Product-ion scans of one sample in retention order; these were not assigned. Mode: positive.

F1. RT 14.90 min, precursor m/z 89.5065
m/z | intensidade
---: | ---:
77.002 | 2
77.997 | 16
82.997 | 4
86.005 | 9
87.004 | 100
88.006 | 2

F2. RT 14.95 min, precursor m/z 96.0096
m/z | intensidade
---: | ---:
77.000 | 3
77.998 | 18
78.998 | 6
82.997 | 12
83.929 | 2
85.996 | 5
87.004 | 100
88.005 | 5
89.001 | 8
90.000 | 4
90.958 | 3
92.998 | 3
96.010 | 11

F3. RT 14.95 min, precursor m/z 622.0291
m/z | intensidade
---: | ---:
185.948 | 11
245.946 | 19
246.915 | 8
247.932 | 11
250.974 | 9
252.044 | 18
266.976 | 9
267.939 | 8
287.947 | 12
309.954 | 10
311.946 | 16
311.973 | 11
538.772 | 9
622.024 | 100

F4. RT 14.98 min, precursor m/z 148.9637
m/z | intensidade
---: | ---:
81.072 | 10
89.942 | 8
105.953 | 10
118.944 | 16
121.965 | 15
123.964 | 100
124.967 | 21
125.966 | 9
128.949 | 20
133.961 | 68
134.968 | 7
136.967 | 9
140.958 | 13
148.967 | 12

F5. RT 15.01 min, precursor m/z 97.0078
m/z | intensidade
---: | ---:
77.998 | 29
86.007 | 11
87.005 | 100
88.003 | 10

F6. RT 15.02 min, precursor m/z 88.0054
m/z | intensidade
---: | ---:
78.000 | 100
78.051 | 8
81.935 | 13
82.998 | 56
88.005 | 15

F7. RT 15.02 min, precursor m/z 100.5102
m/z | intensidade
---: | ---:
77.003 | 6
77.997 | 17
81.938 | 4
82.989 | 7
84.944 | 3
87.004 | 100
88.005 | 15
89.001 | 5
90.949 | 14
91.949 | 5
96.009 | 14
97.009 | 6
98.006 | 9
98.980 | 6

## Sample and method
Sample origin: Citrus sinensis
Acquired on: maXis 4G
Extract: ethanol
Strain: Valencia orange
Material: leaf
Data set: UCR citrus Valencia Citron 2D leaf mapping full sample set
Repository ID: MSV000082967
